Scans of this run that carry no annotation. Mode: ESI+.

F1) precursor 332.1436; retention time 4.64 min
330.261 (360);
315.188 (626);
314.204 (352);
313.221 (1021);
298.259 (652);
297.182 (489);
296.218 (446);
294.208 (806);
290.113 (446);
274.138 (343);
269.184 (575);
258.177 (446);
251.200 (412);
234.120 (497);
233.060 (463);
231.135 (420);
227.134 (558);
214.217 (437);
214.186 (643);
195.103 (412);
189.114 (549);
165.050 (617);
157.129 (506);
151.093 (643);
150.061 (729);
150.040 (412);
149.059 (10000);
149.004 (875);
148.984 (454);
148.853 (592);
141.125 (429);
125.100 (412);
114.103 (515);
109.024 (472);
105.032 (900);
95.067 (540)

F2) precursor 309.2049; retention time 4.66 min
307.271 (3770);
307.138 (5540);
293.185 (5232);
291.203 (7692);
291.179 (10000);
290.222 (6695);
290.183 (8157);
275.206 (5540);
273.181 (7692);
250.179 (3924);
247.084 (5540);
243.105 (6000);
231.207 (3616);
225.082 (4695);
223.117 (4000);
215.049 (3616);
214.039 (4924);
202.119 (5308);
199.119 (5308);
193.124 (3770);
179.101 (6230);
177.171 (3616);
177.131 (7927);
175.114 (4232);
167.113 (4232);
165.127 (3846);
161.125 (4308);
147.109 (3692);
139.064 (3846);
135.118 (3770);
119.089 (3616);
111.082 (4695);
109.066 (5154);
107.081 (5462);
98.037 (5540);
94.070 (4924)

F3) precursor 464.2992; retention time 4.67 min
464.303 (2751);
462.317 (1617);
462.284 (1355);
446.243 (693);
373.165 (809);
364.209 (1565);
318.195 (641);
297.208 (620);
292.195 (724);
291.217 (1313);
290.216 (1754);
290.156 (914);
289.134 (924);
288.126 (651);
285.096 (672);
278.215 (1407);
277.214 (1586);
272.182 (704);
261.084 (1313);
259.194 (861);
251.131 (756);
250.152 (630);
245.069 (1943);
241.134 (641);
207.149 (1113);
182.086 (903);
172.101 (914);
171.086 (1544);
170.081 (10000);
169.067 (3950);
168.065 (2247);
165.087 (924);
135.115 (1177);
110.012 (630);
95.097 (641);
91.056 (651)

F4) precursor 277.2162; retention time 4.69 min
275.290 (4253);
275.258 (4177);
275.230 (8953);
275.115 (3581);
260.202 (5596);
259.205 (10000);
241.188 (3953);
236.151 (5296);
235.175 (3357);
233.090 (4476);
216.158 (3805);
212.164 (4776);
207.145 (6343);
205.104 (4552);
193.146 (4401);
191.072 (3881);
183.088 (3881);
180.154 (5596);
175.147 (3881);
172.110 (4776);
171.117 (6343);
165.127 (6119);
165.090 (3357);
163.086 (3731);
141.109 (6191);
135.114 (4401);
135.078 (3209);
130.053 (3209);
124.124 (3209);
123.117 (3209);
123.086 (3283);
122.104 (3657);
117.073 (4329);
107.087 (3581);
105.073 (4476);
93.071 (6791)

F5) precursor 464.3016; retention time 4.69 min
462.262 (1912);
462.209 (1011);
461.195 (1342);
449.263 (1268);
413.195 (1232);
364.190 (3328);
361.225 (1140);
336.167 (1030);
315.152 (1066);
307.142 (1636);
292.193 (3860);
277.216 (1930);
271.175 (1030);
261.111 (1599);
250.158 (1268);
250.122 (1048);
225.107 (1085);
221.059 (1011);
190.047 (1323);
189.117 (1103);
182.080 (1103);
179.131 (992);
175.114 (1599);
170.082 (10000);
170.038 (1048);
169.071 (5054);
168.068 (2556);
168.049 (1838);
168.031 (1085);
163.112 (1121);
160.118 (1378);
149.132 (1636);
139.073 (1177);
127.045 (1085);
99.047 (1268);
93.069 (1930)

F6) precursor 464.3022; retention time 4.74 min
462.339 (1776);
432.282 (3744);
408.960 (2241);
361.164 (2104);
347.118 (1721);
341.172 (1667);
333.151 (1858);
311.268 (1749);
305.173 (1721);
303.207 (1749);
295.234 (1721);
292.192 (1667);
285.064 (1557);
265.122 (2459);
263.166 (1503);
255.063 (1612);
240.151 (1721);
236.113 (1612);
235.144 (1885);
220.167 (1639);
194.082 (2404);
185.066 (1830);
184.072 (1994);
171.088 (3060);
170.077 (10000);
170.042 (2077);
169.074 (2868);
168.053 (1530);
163.115 (2077);
159.053 (1858);
155.094 (1476);
129.056 (1749);
125.100 (2514);
123.118 (2322);
119.085 (1885);
109.094 (1776)

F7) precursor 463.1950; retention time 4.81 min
463.198 (10000);
461.313 (553);
461.205 (608);
460.198 (433);
448.258 (422);
442.325 (406);
437.135 (356);
433.270 (356);
432.266 (1069);
385.168 (466);
381.177 (438);
347.080 (406);
335.215 (356);
333.206 (411);
311.172 (389);
281.099 (345);
277.210 (323);
273.157 (312);
261.112 (449);
251.090 (318);
245.141 (318);
245.104 (389);
244.174 (312);
243.095 (307);
241.160 (318);
231.177 (367);
227.137 (608);
219.139 (307);
213.167 (373);
195.102 (367);
192.152 (444);
170.077 (893);
169.072 (323);
163.037 (323);
143.079 (367);
95.055 (307)

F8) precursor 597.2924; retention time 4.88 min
597.300 (10000);
595.363 (4324);
595.310 (4177);
536.813 (1548);
479.285 (1647);
469.255 (1965);
451.154 (1475);
439.202 (1523);
437.198 (2211);
410.261 (1400);
409.180 (1744);
409.049 (1597);
370.294 (1744);
351.198 (2014);
337.108 (3242);
309.134 (1647);
298.174 (1327);
293.216 (1965);
283.148 (1523);
281.137 (1548);
280.238 (1647);
279.114 (1302);
274.118 (1327);
270.071 (1376);
269.129 (1843);
267.155 (2162);
267.094 (2014);
238.118 (1302);
211.098 (2408);
209.083 (1548);
205.078 (1523);
176.056 (2383);
173.129 (2556);
163.080 (1744);
161.077 (1425);
107.087 (1818)

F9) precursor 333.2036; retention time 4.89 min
331.193 (1188);
319.217 (568);
316.226 (862);
315.226 (557);
315.112 (736);
312.158 (684);
298.248 (578);
297.235 (936);
297.210 (726);
291.152 (684);
281.233 (894);
280.230 (1167);
279.231 (2439);
279.036 (578);
261.199 (599);
251.231 (599);
235.062 (715);
231.085 (757);
189.109 (589);
187.142 (704);
177.122 (694);
173.121 (715);
173.090 (831);
167.151 (768);
165.060 (1367);
163.076 (557);
150.060 (578);
149.061 (10000);
149.019 (599);
147.107 (610);
141.137 (599);
135.117 (789);
125.080 (1010);
123.123 (936);
109.105 (726);
91.055 (967)

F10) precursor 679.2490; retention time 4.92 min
677.411 (377);
677.292 (321);
676.470 (303);
368.203 (583);
367.210 (1028);
367.175 (807);
367.138 (624);
366.139 (2467);
365.224 (557);
365.134 (10000);
365.052 (609);
338.103 (1146);
337.244 (339);
337.103 (4966);
293.220 (474);
195.091 (309)

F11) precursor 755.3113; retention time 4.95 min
755.310 (10000);
753.457 (252);
753.409 (327);
753.316 (320);
696.272 (575);
695.288 (1860);
635.263 (1503);
593.243 (259);
576.241 (298);
575.240 (674);
456.215 (273);
455.202 (355);
444.235 (391);
440.231 (440);
439.213 (696);
438.284 (320);
433.202 (273);
429.210 (281);
395.248 (380);
395.181 (362);
369.202 (295);
366.115 (518);
355.161 (249);
335.161 (291);
313.192 (281);
313.169 (263);
285.108 (249);
273.147 (252);
254.173 (263);
253.154 (696);
251.099 (259);
195.120 (345);
195.093 (298);
193.121 (245);
119.085 (295);
109.104 (249)

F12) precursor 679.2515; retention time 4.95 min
385.191 (343);
369.227 (348);
367.147 (403);
366.136 (2129);
365.191 (813);
365.132 (10000);
351.219 (392);
338.112 (810);
337.103 (5483);
337.045 (563);
335.227 (553)

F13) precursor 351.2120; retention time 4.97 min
349.203 (10000);
349.172 (7589);
347.203 (5179);
334.252 (4112);
331.203 (4680);
317.226 (4752);
295.247 (3261);
291.181 (5675);
287.226 (3688);
281.086 (3757);
273.175 (3475);
273.109 (3192);
259.198 (6949);
253.133 (5744);
235.097 (3688);
215.115 (3547);
209.079 (4467);
208.134 (3475);
207.062 (3051);
199.122 (3261);
197.091 (3547);
195.061 (3333);
191.110 (3192);
191.074 (3192);
189.161 (4325);
189.112 (3475);
189.089 (3261);
183.002 (4397);
169.096 (3757);
151.148 (3475);
151.115 (3971);
151.076 (4539);
129.071 (3120);
123.025 (4256);
99.030 (3547);
94.027 (4680)

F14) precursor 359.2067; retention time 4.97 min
359.205 (1418);
357.271 (427);
341.191 (2319);
337.147 (465);
330.182 (595);
313.188 (458);
279.193 (572);
275.201 (443);
270.100 (549);
248.242 (473);
240.157 (626);
237.112 (953);
231.164 (496);
230.988 (443);
213.134 (427);
197.119 (641);
190.123 (450);
189.112 (1808);
185.027 (679);
179.077 (465);
171.103 (671);
163.113 (450);
163.074 (10000);
163.020 (488);
153.118 (458);
153.099 (946);
153.078 (473);
152.054 (511);
151.115 (778);
125.093 (847);
109.090 (542);
105.063 (443);
101.098 (496);
99.081 (724);
96.089 (496);
94.035 (420)

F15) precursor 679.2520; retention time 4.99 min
369.191 (390);
368.221 (443);
367.195 (343);
366.143 (2362);
365.194 (407);
365.134 (10000);
365.035 (440);
338.107 (1705);
337.226 (418);
337.103 (4832);
335.220 (1224)

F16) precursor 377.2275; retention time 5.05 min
375.250 (4013);
375.208 (7606);
375.186 (8310);
361.296 (4509);
361.237 (4084);
359.224 (5212);
358.245 (3522);
343.223 (3876);
341.223 (4509);
334.183 (3593);
297.134 (4084);
293.694 (3663);
285.103 (3943);
278.218 (3241);
273.106 (3522);
248.155 (3522);
247.073 (3522);
247.050 (2958);
242.145 (4650);
226.214 (3241);
221.007 (3380);
215.154 (3876);
206.124 (3241);
199.090 (7535);
195.113 (3170);
181.069 (2958);
167.108 (10000);
161.100 (3663);
155.115 (3593);
149.063 (3380);
149.032 (3451);
148.038 (4226);
123.082 (5704);
113.089 (3241);
109.057 (4579);
105.032 (8027)

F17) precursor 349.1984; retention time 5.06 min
349.196 (10000);
347.180 (879);
333.223 (861);
332.194 (1335);
331.265 (1371);
331.185 (2056);
304.136 (844);
303.163 (984);
291.200 (1915);
277.081 (914);
276.114 (2532);
275.124 (6240);
273.103 (1125);
261.136 (967);
257.184 (1213);
254.056 (1300);
247.120 (1072);
247.096 (897);
237.087 (809);
233.117 (1266);
225.139 (879);
224.087 (1143);
217.143 (1318);
204.117 (1266);
203.139 (879);
203.096 (1722);
195.066 (931);
189.082 (1089);
181.084 (914);
171.094 (861);
155.076 (897);
151.096 (1617);
143.098 (914);
130.024 (897);
121.092 (1177);
99.082 (1019)

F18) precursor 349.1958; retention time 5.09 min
330.284 (671);
330.259 (1020);
329.219 (684);
313.203 (634);
295.237 (696);
290.183 (622);
290.127 (796);
279.228 (1318);
277.132 (634);
276.127 (2363);
276.077 (721);
275.124 (10000);
275.079 (1405);
272.072 (746);
247.132 (634);
247.113 (671);
247.094 (721);
236.104 (696);
233.111 (1070);
230.126 (833);
229.145 (734);
205.133 (771);
197.196 (846);
195.096 (609);
191.054 (684);
181.085 (609);
179.109 (696);
175.085 (746);
165.130 (1070);
149.116 (671);
145.102 (846);
125.134 (696);
123.075 (809);
105.033 (647);
95.091 (671);
88.029 (622)

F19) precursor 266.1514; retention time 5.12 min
249.186 (6552);
249.112 (4826);
248.162 (10000);
239.094 (8849);
203.183 (5745);
195.192 (6436);
194.089 (5633);
171.064 (4599);
161.141 (7127);
147.080 (4137);
133.110 (6436);
131.086 (7815);
131.042 (6896);
123.048 (6668);
99.081 (7471);
95.020 (9197);
93.070 (7239)

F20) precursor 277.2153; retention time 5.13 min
275.251 (1788);
271.103 (4038);
261.219 (5165);
260.214 (4835);
259.205 (2914);
259.152 (4304);
248.188 (2186);
242.193 (994);
242.155 (2979);
241.176 (2914);
237.123 (3310);
231.219 (6359);
221.142 (3443);
215.015 (2914);
209.164 (3709);
207.139 (3378);
192.931 (2186);
191.135 (2118);
179.140 (3709);
177.151 (2384);
177.131 (2781);
173.182 (2384);
168.131 (2449);
163.096 (2848);
151.108 (2517);
146.086 (3840);
137.135 (2449);
135.119 (1390);
135.098 (2914);
129.075 (3245);
119.088 (3245);
99.076 (3840);
97.064 (1324);
95.087 (10000);
91.050 (5165)

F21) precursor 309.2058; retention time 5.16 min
309.201 (10000);
307.200 (3323);
307.118 (1710);
293.212 (2236);
292.198 (3552);
291.199 (5854);
275.206 (5527);
273.168 (2335);
255.182 (2532);
235.195 (1809);
235.128 (1710);
221.098 (2532);
210.128 (1941);
210.053 (1842);
207.145 (2007);
203.116 (2335);
177.110 (2335);
177.093 (2401);
175.105 (1611);
165.097 (1908);
161.100 (2632);
153.095 (1611);
153.069 (4639);
135.119 (1908);
133.065 (2368);
131.077 (2040);
123.072 (2007);
121.073 (1974);
119.088 (3027);
108.079 (2073);
107.049 (3323);
105.069 (2961);
99.042 (1710);
97.011 (2861);
93.073 (1908);
81.035 (1677)

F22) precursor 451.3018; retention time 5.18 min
449.300 (3303);
449.252 (7007);
448.334 (2722);
434.281 (2590);
434.253 (3215);
431.262 (5269);
418.093 (2366);
417.249 (2188);
393.151 (2366);
365.233 (2903);
360.967 (2769);
348.250 (2188);
347.221 (2322);
341.091 (2678);
321.087 (2411);
307.257 (2856);
279.162 (2769);
269.138 (2233);
266.191 (2455);
247.134 (4106);
239.064 (2590);
238.149 (7100);
211.107 (2991);
209.139 (2991);
209.121 (2366);
204.122 (2277);
197.197 (2322);
187.132 (2322);
181.193 (3035);
172.951 (2812);
170.084 (10000);
166.126 (3706);
163.133 (2411);
161.117 (2769);
107.087 (2411);
91.053 (2455)

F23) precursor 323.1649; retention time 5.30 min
321.260 (1101);
321.216 (1101);
321.108 (10000);
319.695 (807);
308.146 (936);
307.278 (844);
307.183 (2458);
305.243 (771);
303.241 (954);
301.082 (917);
281.125 (954);
267.063 (862);
259.170 (1119);
247.087 (771);
243.102 (881);
243.083 (936);
230.132 (771);
220.118 (936);
218.123 (807);
214.020 (1394);
205.124 (936);
204.057 (1009);
203.097 (753);
201.084 (954);
197.016 (1248);
193.125 (1652);
184.083 (1138);
183.073 (844);
176.092 (899);
170.057 (1046);
135.078 (771);
125.056 (1229);
121.071 (991);
108.074 (1449);
99.086 (1046);
95.086 (954)

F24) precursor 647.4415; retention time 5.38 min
365.146 (345);
338.100 (517);
337.227 (356);
337.103 (10000);
336.216 (361);
335.218 (2440);
335.167 (508);
334.199 (320);
333.202 (1764);
332.193 (711);
331.187 (3123);
331.133 (330)

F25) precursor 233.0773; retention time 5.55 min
233.075 (10000);
227.060 (161);
217.187 (239);
217.133 (187);
214.085 (157);
207.188 (221);
197.012 (157);
192.142 (187);
191.179 (157);
176.064 (131);
175.061 (94);
168.994 (120);
133.054 (187);
119.081 (180);
105.037 (213);
95.083 (258);
85.068 (187)

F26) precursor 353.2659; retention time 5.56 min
353.263 (6299);
351.203 (4717);
351.168 (1426);
336.246 (1113);
335.265 (1254);
319.232 (2681);
317.237 (894);
304.237 (956);
295.204 (972);
283.089 (941);
277.215 (1348);
265.184 (988);
262.226 (3057);
261.221 (10000);
255.206 (894);
247.076 (909);
244.211 (1097);
243.196 (956);
234.239 (988);
234.078 (1207);
233.145 (1129);
233.077 (9795);
233.034 (1176);
221.145 (878);
205.119 (1301);
195.090 (1426);
187.139 (1285);
178.156 (1019);
173.127 (1615);
166.049 (956);
161.135 (972);
149.132 (1348);
137.102 (1019);
123.112 (1223);
117.063 (972);
95.090 (956)

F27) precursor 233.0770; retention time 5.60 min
233.078 (10000);
217.188 (122);
175.164 (187);
105.034 (467)

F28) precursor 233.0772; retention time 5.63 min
233.076 (10000);
217.193 (251);
215.028 (242);
177.156 (229)

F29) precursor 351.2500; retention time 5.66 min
349.195 (9264);
348.205 (5045);
337.228 (5413);
335.151 (5778);
333.291 (6237);
293.199 (10000);
293.147 (5965);
278.221 (6055);
265.180 (5688);
258.179 (4771);
253.127 (7799);
239.040 (4771);
220.129 (4678);
211.096 (8257);
195.108 (8348);
183.107 (5413);
181.088 (5778);
181.068 (4678);
179.146 (5965);
173.124 (4955);
167.149 (5229);
165.038 (4678);
153.055 (6055);
153.010 (5139);
151.117 (8993);
151.095 (5413);
151.072 (7612);
149.129 (6514);
147.121 (7431);
135.126 (4771);
125.089 (6237);
119.051 (6423);
107.090 (5139);
105.034 (5320);
95.088 (5045);
91.047 (5869)

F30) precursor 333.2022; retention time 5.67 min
333.202 (10000);
331.180 (186);
315.124 (266);
293.211 (239);
167.140 (154);
150.063 (609);
149.059 (4634);
105.034 (615)

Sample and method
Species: Homo sapiens
Instrument: maXis
Method: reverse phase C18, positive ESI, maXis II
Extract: 80% methanol
Treatment: decomposition of donor body outdoors
Material: skin swab
Clinical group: deceased
Title: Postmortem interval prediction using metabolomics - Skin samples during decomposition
